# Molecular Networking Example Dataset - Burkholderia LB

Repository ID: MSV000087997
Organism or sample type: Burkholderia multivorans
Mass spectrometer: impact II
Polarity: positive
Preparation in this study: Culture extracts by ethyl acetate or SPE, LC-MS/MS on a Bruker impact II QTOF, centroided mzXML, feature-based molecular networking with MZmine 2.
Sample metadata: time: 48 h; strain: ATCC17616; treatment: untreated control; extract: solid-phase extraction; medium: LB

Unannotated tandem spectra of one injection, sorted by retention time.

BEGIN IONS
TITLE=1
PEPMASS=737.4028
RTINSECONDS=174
737.4022 999
247.1766 159
86.0593 137
131.0810 95
229.1653 38
END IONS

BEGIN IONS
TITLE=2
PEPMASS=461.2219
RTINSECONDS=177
251.0820 999
70.0641 156
183.1478 122
104.0522 118
342.1836 58
211.1456 37
263.1389 32
END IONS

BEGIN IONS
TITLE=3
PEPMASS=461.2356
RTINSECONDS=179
251.0828 999
70.0644 229
183.1490 141
104.0524 129
342.1855 76
211.1451 51
END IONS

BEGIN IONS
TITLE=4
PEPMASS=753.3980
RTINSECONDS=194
753.3976 999
105.1016 114
86.0592 112
350.2032 101
481.2247 96
263.1715 94
131.0808 89
332.1923 58
245.1607 58
114.0549 49
463.2143 46
735.3890 35
377.1306 35
227.1740 32
219.0613 30
END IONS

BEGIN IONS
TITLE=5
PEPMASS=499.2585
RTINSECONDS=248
314.1704 999
217.1179 556
70.0642 425
474.2079 213
346.1501 200
363.1779 154
110.0707 137
499.2613 133
86.0956 109
490.2538 97
377.1932 92
446.2143 86
266.1241 72
391.2016 63
245.1282 62
191.0807 60
230.1145 59
155.0919 49
318.1564 41
120.0800 33
129.1017 31
199.1079 31
END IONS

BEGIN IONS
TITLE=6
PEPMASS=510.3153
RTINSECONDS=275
267.1104 999
510.3154 516
70.0647 264
86.0956 106
183.1484 87
211.1448 85
226.1188 78
244.1666 58
110.0709 48
120.0795 35
136.0746 34
END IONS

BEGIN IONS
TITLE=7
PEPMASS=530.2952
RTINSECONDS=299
530.2996 999
229.1556 694
70.0647 356
155.0820 344
127.0868 298
120.0810 211
286.1776 132
230.1589 77
217.1345 61
245.1298 47
383.2311 47
302.1513 45
183.1502 44
376.2244 28
284.1411 28
156.0853 25
128.0900 20
71.0682 18
270.1474 15
399.2046 15
240.1717 15
512.2902 14
END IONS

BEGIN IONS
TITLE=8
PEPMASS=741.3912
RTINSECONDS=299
741.3965 999
230.1144 524
337.2249 378
365.2199 217
155.0819 206
484.2943 202
183.1496 166
217.1345 138
252.1350 130
70.0647 124
302.1514 95
245.1293 85
240.1718 71
120.0811 66
512.2893 60
231.1174 58
399.2047 57
211.1450 48
371.2106 40
268.1670 39
285.1972 38
284.1410 38
END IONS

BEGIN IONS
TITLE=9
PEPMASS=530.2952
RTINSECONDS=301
530.3005 999
229.1559 704
70.0648 353
155.0822 341
127.0870 308
120.0811 203
286.1779 135
230.1593 82
217.1348 61
302.1513 46
245.1301 45
383.2313 45
183.1501 42
376.2248 32
284.1410 29
156.0857 27
128.0903 20
71.0682 19
121.0845 19
399.2048 15
END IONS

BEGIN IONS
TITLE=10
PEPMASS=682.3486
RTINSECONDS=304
682.3510 999
183.1496 167
70.0642 142
110.0710 121
211.1444 95
375.1714 83
229.1569 75
235.1190 63
530.2971 52
577.2823 46
278.1521 45
END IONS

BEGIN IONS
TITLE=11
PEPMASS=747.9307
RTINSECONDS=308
229.1544 999
530.2970 898
155.0811 171
230.1580 110
70.0642 80
211.1438 77
302.1506 76
183.1488 66
376.2230 60
491.2320 58
308.1961 54
245.1278 53
120.0797 50
263.1392 45
215.1382 41
399.2024 30
659.3409 26
638.3507 25
326.1711 25
344.1827 24
END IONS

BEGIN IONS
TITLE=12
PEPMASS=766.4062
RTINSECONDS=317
229.1548 999
530.2981 871
275.1867 175
155.0816 172
244.1297 154
230.1589 144
362.2194 136
365.2192 109
302.1504 96
594.3268 74
493.2421 72
337.2244 71
376.2240 71
70.0647 52
211.1444 50
127.0861 50
159.0926 44
183.1500 42
458.2613 36
399.2022 33
261.1243 31
747.4038 30
END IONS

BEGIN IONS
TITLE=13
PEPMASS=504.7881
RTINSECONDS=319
230.1133 999
70.0642 264
226.1182 178
213.0873 82
468.2451 61
504.7876 55
339.2025 55
383.2102 51
86.0955 50
133.0602 49
325.1876 49
243.0876 47
72.0801 46
197.1287 43
169.1333 34
115.0862 28
END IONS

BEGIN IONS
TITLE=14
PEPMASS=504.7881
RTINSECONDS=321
230.1135 999
70.0645 264
226.1187 158
213.0865 82
243.0876 76
383.2115 69
72.0799 51
339.2035 49
468.2457 48
86.0963 47
325.1870 45
101.0704 44
197.1286 42
133.0601 41
504.7894 40
329.1819 32
115.0864 24
214.1558 20
END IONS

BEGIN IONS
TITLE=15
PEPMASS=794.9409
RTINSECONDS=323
229.1547 999
530.2975 696
230.1577 131
155.0815 124
302.1505 103
376.2240 74
399.2025 38
127.0865 37
274.1552 25
END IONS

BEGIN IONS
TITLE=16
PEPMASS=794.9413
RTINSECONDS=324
229.1544 999
530.2971 676
230.1575 127
155.0811 125
302.1503 94
376.2234 76
399.2028 33
274.1550 28
70.0643 27
END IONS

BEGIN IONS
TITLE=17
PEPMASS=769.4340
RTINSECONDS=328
229.1549 999
530.2986 786
155.0815 170
230.1580 152
302.1500 81
680.3986 57
376.2234 53
567.3149 50
127.0865 48
70.0646 47
468.2458 39
226.1191 39
339.2047 34
399.2040 32
274.1559 30
245.1304 29
325.1868 28
581.3307 26
438.2716 21
365.2208 20
337.2238 20
END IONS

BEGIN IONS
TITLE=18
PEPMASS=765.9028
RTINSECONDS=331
229.1547 999
530.2975 821
155.0812 168
230.1580 130
302.1503 95
365.2188 85
594.3250 85
376.2237 70
337.2234 70
127.0861 47
70.0644 47
399.2021 38
244.1300 33
183.1493 32
274.1543 29
245.1281 27
END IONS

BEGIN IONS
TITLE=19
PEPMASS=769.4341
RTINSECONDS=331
229.1546 999
530.2979 764
155.0814 202
230.1581 166
302.1499 93
376.2243 70
70.0643 53
680.3980 47
567.3137 36
468.2466 35
245.1289 33
274.1549 32
337.2227 32
339.2022 31
399.2031 25
183.1486 24
594.3273 21
438.2718 21
231.1598 21
END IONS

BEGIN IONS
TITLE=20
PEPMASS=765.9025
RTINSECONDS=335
229.1548 999
530.2980 808
155.0818 181
230.1579 116
365.2190 98
302.1504 97
337.2242 83
127.0868 73
594.3276 72
244.1292 71
376.2236 66
70.0645 61
245.1289 36
183.1495 32
399.2037 31
261.1237 28
END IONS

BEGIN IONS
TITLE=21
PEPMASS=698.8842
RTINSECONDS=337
698.8844 999
230.1132 932
70.0645 212
183.1490 130
337.2244 130
211.1441 106
391.1981 71
226.1179 55
245.1285 53
133.0601 52
155.0807 44
END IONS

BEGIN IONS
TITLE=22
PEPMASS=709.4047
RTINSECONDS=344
215.1385 999
566.3288 309
709.4029 279
70.0641 118
316.1868 117
453.2453 116
101.0703 64
230.1135 59
340.1608 58
332.1950 54
538.3356 43
700.3978 41
211.1432 40
545.2936 39
391.2341 33
638.3488 32
226.1182 32
602.3384 30
409.2433 28
183.1493 27
308.1958 26
425.2523 22
END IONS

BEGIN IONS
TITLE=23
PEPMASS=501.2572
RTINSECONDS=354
230.1130 999
70.0640 351
155.0807 137
213.0865 123
337.2236 65
261.1234 56
120.0797 53
501.2559 50
245.1279 48
86.0957 41
END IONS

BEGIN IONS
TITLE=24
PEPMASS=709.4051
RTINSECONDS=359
215.1390 999
709.4018 298
566.3290 291
70.0641 200
629.3643 189
229.1546 146
211.1447 145
328.2232 135
183.1486 116
383.2287 94
707.3423 92
453.2456 86
392.1832 83
155.0804 62
538.3347 55
101.0706 55
244.1300 55
332.1945 45
120.0812 44
340.1625 43
286.1756 27
302.1492 25
END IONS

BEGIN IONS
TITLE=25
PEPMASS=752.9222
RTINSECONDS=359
215.1392 999
752.9216 659
653.3614 507
360.1926 490
340.1621 195
226.1197 187
296.1970 184
453.2463 169
70.0643 149
316.1879 131
395.2659 65
101.0701 46
END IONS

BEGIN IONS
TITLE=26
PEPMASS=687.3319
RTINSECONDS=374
229.1546 999
687.3325 588
440.2509 291
70.0645 199
217.0823 197
212.1022 158
288.1194 110
534.2178 92
167.0819 74
678.8237 63
309.1470 59
619.2744 58
189.0874 57
183.1492 40
343.1978 39
86.0963 31
553.3354 25
385.1744 24
120.0797 23
END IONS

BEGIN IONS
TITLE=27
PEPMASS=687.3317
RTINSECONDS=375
229.1546 999
687.3328 510
440.2506 301
70.0644 221
217.0820 204
212.1030 169
230.1581 128
288.1190 128
534.2209 97
167.0817 70
309.1449 58
619.2719 53
678.8245 43
86.0962 41
189.0870 40
343.1979 39
183.1495 38
326.1736 28
314.1499 26
419.1960 23
472.2044 20
END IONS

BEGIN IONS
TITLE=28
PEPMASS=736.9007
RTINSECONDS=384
230.1137 999
213.1237 260
70.0643 212
337.2237 103
183.1488 102
245.1278 89
217.1335 84
211.1444 74
133.0611 54
86.0977 32
END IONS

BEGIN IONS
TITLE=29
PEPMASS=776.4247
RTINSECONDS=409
245.1129 999
776.4251 444
725.4182 301
230.1136 148
583.3239 119
331.1612 106
70.0641 101
211.1448 65
455.2671 59
183.1500 55
626.3518 53
395.2669 44
217.1335 43
148.0606 37
496.3110 28
END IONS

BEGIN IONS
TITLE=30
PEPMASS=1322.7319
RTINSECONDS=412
1322.7357 999
827.4287 315
496.3126 133
583.3246 61
397.2434 57
1078.6293 53
926.4978 31
455.2655 30
950.5702 26
298.1770 17
468.3180 16
END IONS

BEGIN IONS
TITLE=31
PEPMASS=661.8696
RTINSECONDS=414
245.1126 999
661.8700 186
70.0643 142
86.0957 117
496.3137 102
397.2442 78
298.1754 73
342.1812 54
455.2634 49
296.1966 41
197.1282 36
229.1538 31
583.3244 31
120.0808 28
211.1443 26
355.1611 25
344.1798 25
373.1707 25
169.1339 24
183.1489 23
148.0603 22
END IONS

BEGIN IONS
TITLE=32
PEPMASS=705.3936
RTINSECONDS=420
230.1140 999
705.3960 229
70.0642 158
337.2251 65
530.2975 64
183.1491 57
409.2818 29
245.1291 28
594.3244 27
86.0962 27
END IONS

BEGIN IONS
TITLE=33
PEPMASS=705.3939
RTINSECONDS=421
230.1135 999
705.3958 246
70.0646 178
183.1491 68
337.2238 66
213.0873 64
310.2127 64
365.2188 57
530.2979 54
409.2800 35
245.1300 30
594.3234 27
END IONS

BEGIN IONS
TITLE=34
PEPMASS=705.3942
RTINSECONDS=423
230.1136 999
705.3943 262
70.0645 217
530.2992 127
231.1169 122
213.0874 91
310.2135 74
183.1492 71
155.0821 63
244.1290 30
END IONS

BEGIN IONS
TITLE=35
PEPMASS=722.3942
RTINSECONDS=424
722.3956 999
230.1137 968
70.0643 288
298.1765 275
211.1444 224
183.1491 197
397.2460 168
344.1811 116
86.0960 113
337.2233 78
120.0811 55
245.1268 53
END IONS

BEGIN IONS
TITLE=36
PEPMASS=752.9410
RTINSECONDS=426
360.1915 999
263.1389 303
752.9395 201
70.0643 73
211.1437 63
183.1483 49
229.1548 47
459.2599 46
END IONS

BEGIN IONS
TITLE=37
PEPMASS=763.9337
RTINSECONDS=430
763.9327 999
360.1927 481
183.1490 194
211.1444 164
70.0643 156
263.1400 155
707.3933 124
229.1546 106
244.1293 89
186.1220 42
END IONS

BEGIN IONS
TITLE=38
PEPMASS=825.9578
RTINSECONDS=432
344.1824 999
725.4203 543
227.1027 391
230.1126 320
583.3243 227
296.1966 174
331.1629 148
626.3525 144
70.0643 141
301.2479 121
199.1085 117
455.2660 76
247.1304 68
511.2565 57
86.0954 57
END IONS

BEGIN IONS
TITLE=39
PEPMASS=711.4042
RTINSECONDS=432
344.1820 999
711.4066 402
227.1028 375
496.3135 297
199.1077 214
397.2456 190
70.0643 184
86.0959 133
298.1778 133
229.1183 122
230.1149 90
342.1815 83
583.3246 78
247.1290 75
455.2651 68
297.1873 52
326.1729 42
120.0803 29
369.2509 28
468.3197 27
183.1122 25
652.8672 23
END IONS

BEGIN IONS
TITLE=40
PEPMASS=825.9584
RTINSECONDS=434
344.1824 999
725.4192 533
227.1024 360
230.1138 235
583.3264 200
296.1979 166
331.1611 164
626.3555 116
395.2672 112
197.1284 103
70.0641 96
455.2677 76
244.1293 68
247.1290 57
487.2915 53
298.1752 46
END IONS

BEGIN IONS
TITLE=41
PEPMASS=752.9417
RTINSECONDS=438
360.1915 999
263.1387 268
752.9406 121
70.0645 48
459.2597 36
211.1443 28
126.0546 21
END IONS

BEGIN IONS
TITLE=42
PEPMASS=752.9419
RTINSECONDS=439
360.1918 999
263.1391 245
752.9417 129
459.2613 42
70.0644 38
72.0800 21
END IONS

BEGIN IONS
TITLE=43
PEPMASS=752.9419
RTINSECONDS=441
360.1918 999
263.1389 242
752.9422 139
459.2600 41
70.0645 33
211.1443 22
END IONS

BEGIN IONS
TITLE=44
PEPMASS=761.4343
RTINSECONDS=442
360.1916 999
230.1131 457
70.0646 336
183.1492 327
263.1393 306
211.1450 289
707.3913 283
753.4426 95
308.1966 65
END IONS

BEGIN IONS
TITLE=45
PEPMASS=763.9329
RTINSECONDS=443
763.9317 999
360.1916 560
211.1441 286
183.1489 230
70.0642 188
263.1393 186
707.3893 122
86.0961 92
441.3078 68
230.1132 67
126.0554 49
382.1738 39
761.4315 35
195.1140 31
752.9413 27
END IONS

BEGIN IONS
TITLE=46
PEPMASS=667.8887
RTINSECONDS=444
245.1130 999
70.0642 335
665.6954 277
229.1541 232
211.1438 218
667.8892 204
183.1492 154
86.0958 150
215.1381 115
409.2796 113
508.3495 109
342.2388 87
197.1288 69
169.1329 33
END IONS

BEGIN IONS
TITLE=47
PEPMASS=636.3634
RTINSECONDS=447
636.3641 999
70.0643 196
104.0528 168
217.1339 152
473.2765 134
245.1286 125
120.0812 95
229.1546 85
376.1699 78
226.1559 71
201.1056 54
279.1699 52
END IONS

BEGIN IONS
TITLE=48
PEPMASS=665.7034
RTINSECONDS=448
245.1133 999
665.7012 460
70.0641 367
425.2098 199
211.1431 167
573.3495 159
86.0959 143
183.1485 128
229.1547 114
197.1270 87
310.2117 83
508.3491 82
663.8429 64
120.0794 42
END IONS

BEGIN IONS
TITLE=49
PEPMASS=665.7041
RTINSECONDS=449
245.1134 999
665.7031 771
70.0641 430
425.2092 350
573.3480 321
183.1491 206
86.0963 186
211.1440 183
229.1543 163
523.8157 130
663.3431 91
308.1985 60
120.0808 33
END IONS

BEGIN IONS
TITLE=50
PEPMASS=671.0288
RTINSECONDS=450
671.0267 999
70.0643 480
183.1489 320
211.1433 279
245.1133 240
86.0959 199
229.1544 171
215.1389 45
END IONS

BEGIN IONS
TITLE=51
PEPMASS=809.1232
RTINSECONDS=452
245.1132 999
809.1227 604
230.1146 474
807.4401 212
70.0643 169
215.1395 135
583.3241 133
360.1939 99
197.1291 83
342.1823 80
101.0702 79
611.3489 54
183.1496 54
155.0819 35
END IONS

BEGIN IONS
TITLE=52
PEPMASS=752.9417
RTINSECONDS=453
360.1920 999
263.1390 296
70.0645 66
211.1437 47
183.1494 33
751.4320 28
126.0548 22
END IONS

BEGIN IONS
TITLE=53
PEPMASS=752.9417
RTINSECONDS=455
360.1920 999
263.1392 283
70.0643 74
671.0259 60
211.1431 49
183.1486 47
126.0538 27
END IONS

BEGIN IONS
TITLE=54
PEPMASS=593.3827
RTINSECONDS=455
244.1290 999
211.1442 190
229.1546 187
70.0641 180
147.0761 176
593.3831 153
183.1485 98
310.2127 85
254.1490 44
324.2282 43
439.2896 42
86.0958 36
421.2811 31
520.3497 28
END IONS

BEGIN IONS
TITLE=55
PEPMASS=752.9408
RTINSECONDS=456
360.1914 999
263.1392 247
752.9406 200
70.0640 93
229.1553 78
671.0266 65
673.0313 40
459.2603 37
183.1488 32
86.0964 28
END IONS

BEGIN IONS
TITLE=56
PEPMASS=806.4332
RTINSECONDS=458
230.1131 999
245.1130 909
215.1385 189
70.0640 172
583.3245 122
611.3513 120
566.3300 96
594.3256 81
365.2179 76
342.1804 72
101.0706 69
455.2639 67
183.1490 64
799.4677 62
211.1438 53
197.1291 44
296.1966 40
155.0817 36
512.2845 27
391.2324 25
END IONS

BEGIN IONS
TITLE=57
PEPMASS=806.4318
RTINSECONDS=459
245.1133 999
230.1134 892
215.1392 219
70.0646 172
583.3254 128
566.3290 115
611.3536 104
342.1823 79
455.2657 78
799.4684 77
183.1490 74
365.2174 65
296.1990 60
101.0704 45
155.0807 31
END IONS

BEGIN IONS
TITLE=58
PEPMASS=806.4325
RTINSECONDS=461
245.1132 999
230.1133 570
215.1388 233
70.0641 172
583.3245 118
799.4655 89
342.1799 78
101.0707 74
211.1441 61
217.1341 50
END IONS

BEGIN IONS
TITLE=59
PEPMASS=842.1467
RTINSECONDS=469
842.1474 999
344.1818 763
227.1026 260
583.3262 159
566.3322 125
799.4720 119
70.0643 94
455.2669 92
199.1075 80
230.1147 63
101.0703 56
296.1985 54
END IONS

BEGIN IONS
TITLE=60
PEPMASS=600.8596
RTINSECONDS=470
600.8597 999
229.1546 799
70.0643 303
155.0820 207
110.0711 100
348.2031 95
183.1490 59
461.2883 47
215.1399 41
END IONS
